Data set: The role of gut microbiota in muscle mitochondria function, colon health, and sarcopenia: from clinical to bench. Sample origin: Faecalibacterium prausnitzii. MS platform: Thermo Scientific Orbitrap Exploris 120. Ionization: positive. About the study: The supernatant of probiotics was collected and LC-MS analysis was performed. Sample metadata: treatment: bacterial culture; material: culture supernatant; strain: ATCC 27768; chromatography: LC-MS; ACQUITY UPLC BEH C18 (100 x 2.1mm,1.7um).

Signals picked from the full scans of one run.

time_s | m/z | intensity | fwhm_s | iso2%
251 | 310.2 | 6.2e5 | 4 | -
251 | 344.1 | 4.5e5 | 5 | -
251 | 301.1 | 4.1e5 | 4 | -
251 | 574.3 | 3.7e5 | 7 | -
251 | 665.3 | 3.6e5 | 3 | -
251 | 541.3 | 3.2e5 | 5 | -
251 | 1002.5 | 2.9e5 | 3 | -
251 | 725.4 | 2.6e5 | 5 | -
251 | 341.7 | 2.4e5 | 3 | -
252 | 376.2 | 3.3e6 | 3 | -
252 | 345.2 | 2.1e6 | 3 | -
252 | 335.1 | 1.5e6 | 3 | -
252 | 302.1 | 9.1e5 | 3 | -
252 | 483.3 | 8.2e5 | 4 | -
252 | 584.3 | 6.7e5 | 3 | -
252 | 499.1 | 6.6e5 | 3 | -
252 | 321.1 | 5.7e5 | 3 | -
252 | 263.7 | 4.4e5 | 3 | -
252 | 398.2 | 2.8e5 | 5 | -
252 | 674.3 | 2.2e5 | 4 | -
252 | 679.3 | 3.6e6 | 3 | 8
252 | 640.3 | 2.5e6 | 3 | -
252 | 683.4 | 1.9e6 | 3 | -
252 | 632.2 | 1.3e6 | 3 | -
252 | 501.7 | 1.2e6 | 3 | -
252 | 200.1 | 7.6e5 | 3 | -
252 | 333.2 | 7.4e5 | 4 | -
252 | 306.2 | 6.4e5 | 4 | -
252 | 489.3 | 6.3e5 | 4 | -
252 | 303.2 | 5.6e5 | 7 | -
252 | 695.2 | 5.4e5 | 5 | -
252 | 449.2 | 5.3e5 | 4 | -
252 | 874.4 | 4.9e5 | 5 | -
252 | 489.8 | 4.7e5 | 3 | -
252 | 591.3 | 4.7e5 | 3 | -
252 | 869.4 | 4.6e5 | 6 | -
252 | 643.3 | 4.4e5 | 3 | -
252 | 849.4 | 4.1e5 | 4 | -
252 | 849.9 | 3.9e5 | 3 | -
252 | 677.2 | 3.5e5 | 7 | -
252 | 395.7 | 3.4e5 | 7 | -
252 | 1010.4 | 3.3e5 | 3 | -
252 | 485.3 | 2.9e5 | 5 | -
252 | 884.4 | 2.8e5 | 4 | -
252 | 553.8 | 2.3e5 | 5 | -
253 | 289.2 | 2.1e6 | 3 | -
253 | 631.3 | 1.3e6 | 3 | -
253 | 895.4 | 7.8e5 | 3 | -
253 | 432.2 | 7.6e5 | 9 | -
253 | 474.2 | 6.6e5 | 7 | -
253 | 503.3 | 6.0e5 | 6 | -
253 | 73.0 | 5.9e5 | 3 | -
253 | 395.2 | 4.9e5 | 3 | -
253 | 564.2 | 3.8e5 | 4 | -
253 | 397.2 | 3.4e5 | 8 | -
253 | 312.7 | 3.2e5 | 5 | -
253 | 758.4 | 3.0e5 | 11 | -
253 | 1072.5 | 2.6e5 | 3 | -
253 | 354.2 | 2.5e5 | 3 | -
253 | 129.1 | 2.3e5 | 4 | -
254 | 364.1 | 2.6e6 | 4 | -
254 | 386.2 | 1.6e6 | 2 | -
254 | 315.2 | 1.6e6 | 7 | -
254 | 361.2 | 1.3e6 | 4 | -
254 | 440.3 | 9.4e5 | 6 | -
254 | 327.7 | 8.6e5 | 3 | -
254 | 433.2 | 7.2e5 | 3 | -
254 | 152.1 | 6.1e5 | 3 | -
254 | 554.3 | 4.8e5 | 4 | -
254 | 288.2 | 4.7e5 | 3 | -
254 | 448.2 | 4.5e5 | 3 | -
254 | 402.2 | 4.3e5 | 6 | -
254 | 721.4 | 4.3e5 | 3 | -
254 | 404.2 | 3.6e5 | 3 | -
254 | 220.6 | 3.6e5 | 5 | -
254 | 652.3 | 3.4e5 | 9 | -
254 | 367.2 | 3.2e5 | 10 | -
254 | 859.4 | 3.0e5 | 5 | -
254 | 410.0 | 2.8e5 | 4 | -
254 | 726.4 | 2.3e5 | 9 | -
254 | 311.7 | 2.3e5 | 5 | -
254 | 546.2 | 2.7e6 | 3 | -
254 | 550.2 | 6.4e5 | 3 | -
254 | 568.2 | 5.1e5 | 3 | -
254 | 361.7 | 5.0e5 | 3 | -
254 | 204.1 | 4.8e5 | 4 | -
254 | 731.4 | 4.4e5 | 3 | -
254 | 1054.5 | 4.1e5 | 5 | 25
254 | 573.2 | 4.0e5 | 4 | -
254 | 1022.5 | 3.9e5 | 5 | -
254 | 331.7 | 3.5e5 | 7 | -
254 | 689.3 | 3.1e5 | 4 | -
254 | 630.3 | 2.7e5 | 5 | -
254 | 314.2 | 2.5e5 | 3 | -
255 | 600.3 | 3.2e6 | 3 | -
255 | 788.4 | 2.9e6 | 3 | 19
255 | 419.2 | 1.2e6 | 3 | -
255 | 372.2 | 7.4e5 | 7 | -
255 | 789.9 | 6.0e5 | 3 | -
255 | 836.4 | 3.6e5 | 3 | -
255 | 541.8 | 2.7e5 | 5 | -
255 | 300.1 | 2.3e5 | 3 | -
256 | 428.2 | 3.3e6 | 4 | -
256 | 669.4 | 3.1e6 | 3 | -
256 | 521.3 | 2.2e6 | 3 | -
256 | 471.3 | 1.9e6 | 7 | -
256 | 785.4 | 1.9e6 | 3 | -
256 | 406.2 | 1.4e6 | 4 | -
256 | 494.3 | 1.4e6 | 7 | -
256 | 247.7 | 1.2e6 | 9 | -
256 | 1041.5 | 1.1e6 | 3 | -
256 | 239.1 | 1.0e6 | 5 | -
256 | 405.2 | 9.4e5 | 4 | -
256 | 532.3 | 8.7e5 | 4 | -
256 | 261.2 | 8.5e5 | 5 | -
256 | 400.2 | 8.4e5 | 3 | -
256 | 518.3 | 8.4e5 | 9 | -
256 | 460.2 | 6.8e5 | 5 | -
256 | 857.4 | 6.5e5 | 3 | -
256 | 442.2 | 5.5e5 | 4 | -
256 | 71.6 | 4.9e5 | 3 | -
256 | 469.2 | 4.7e5 | 3 | -
256 | 274.1 | 4.6e5 | 7 | -
256 | 586.3 | 4.2e5 | 3 | -
256 | 777.4 | 4.1e5 | 3 | -
256 | 651.3 | 3.8e5 | 5 | -
256 | 635.3 | 3.6e5 | 3 | -
256 | 777.9 | 3.4e5 | 5 | -
256 | 722.8 | 2.6e5 | 3 | -
256 | 297.1 | 2.5e5 | 3 | -
256 | 540.2 | 2.5e5 | 7 | -
256 | 807.4 | 2.2e5 | 7 | -
256 | 258.1 | 3.7e6 | 3 | -
256 | 304.2 | 3.0e6 | 3 | -
256 | 238.0 | 1.9e6 | 3 | -
256 | 476.2 | 1.8e6 | 5 | -
256 | 533.3 | 1.3e6 | 4 | -
256 | 521.8 | 1.2e6 | 3 | -
256 | 445.2 | 1.2e6 | 3 | -
256 | 717.3 | 1.1e6 | 3 | -
256 | 457.3 | 7.7e5 | 4 | -
256 | 533.8 | 6.1e5 | 4 | -
256 | 199.1 | 5.8e5 | 7 | -
256 | 342.2 | 5.8e5 | 3 | -
256 | 497.3 | 5.7e5 | 5 | -
256 | 589.3 | 4.3e5 | 4 | -
256 | 860.4 | 4.0e5 | 3 | -
256 | 818.4 | 3.7e5 | 3 | -
256 | 678.3 | 3.6e5 | 4 | -
256 | 331.0 | 3.5e5 | 3 | -
256 | 312.2 | 2.8e5 | 6 | -
256 | 914.4 | 2.7e5 | 3 | -
256 | 558.2 | 2.6e5 | 5 | -
256 | 678.8 | 2.6e5 | 4 | -
256 | 424.2 | 2.3e5 | 5 | -
257 | 548.3 | 1.6e6 | 5 | -
257 | 497.7 | 1.5e6 | 4 | -
257 | 458.2 | 9.1e5 | 4 | -
257 | 616.3 | 4.8e5 | 5 | -
257 | 1023.5 | 3.6e5 | 5 | -
257 | 875.4 | 2.4e5 | 7 | -
257 | 685.3 | 2.4e5 | 4 | -
257 | 156.6 | 2.4e5 | 5 | -
258 | 347.2 | 1.6e6 | 3 | -
258 | 599.2 | 1.4e6 | 3 | -
258 | 255.1 | 9.1e5 | 4 | -
258 | 502.2 | 8.3e5 | 3 | -
258 | 401.2 | 7.6e5 | 3 | -
258 | 296.2 | 7.6e5 | 5 | -
258 | 654.1 | 7.3e5 | 3 | 17
258 | 862.4 | 5.7e5 | 6 | -
258 | 331.2 | 5.5e5 | 7 | -
258 | 908.4 | 5.1e5 | 4 | -
258 | 452.7 | 4.6e5 | 3 | -
258 | 713.3 | 4.0e5 | 4 | -
258 | 330.2 | 3.8e5 | 3 | -
258 | 299.1 | 3.5e5 | 3 | -
258 | 588.8 | 2.8e5 | 6 | -
258 | 98.5 | 2.5e5 | 3 | -
258 | 655.2 | 2.4e5 | 6 | -
258 | 366.1 | 2.4e5 | 3 | -
258 | 722.3 | 2.8e6 | 3 | 12
258 | 262.1 | 2.7e6 | 4 | -
258 | 408.2 | 1.3e6 | 9 | -
258 | 356.1 | 9.5e5 | 5 | -
258 | 709.3 | 9.3e5 | 3 | -
258 | 810.3 | 7.5e5 | 4 | -
258 | 618.3 | 7.4e5 | 4 | -
258 | 371.7 | 5.8e5 | 3 | -
258 | 223.1 | 5.2e5 | 5 | -
258 | 501.7 | 5.1e5 | 3 | -
258 | 588.3 | 4.7e5 | 6 | -
258 | 697.3 | 4.4e5 | 4 | -
258 | 298.2 | 4.4e5 | 6 | -
258 | 224.2 | 4.0e5 | 7 | -
258 | 444.2 | 3.6e5 | 5 | -
258 | 605.3 | 3.4e5 | 5 | -
258 | 772.4 | 2.6e5 | 10 | -
259 | 375.2 | 1.7e6 | 3 | -
259 | 1136.5 | 1.6e6 | 3 | 19
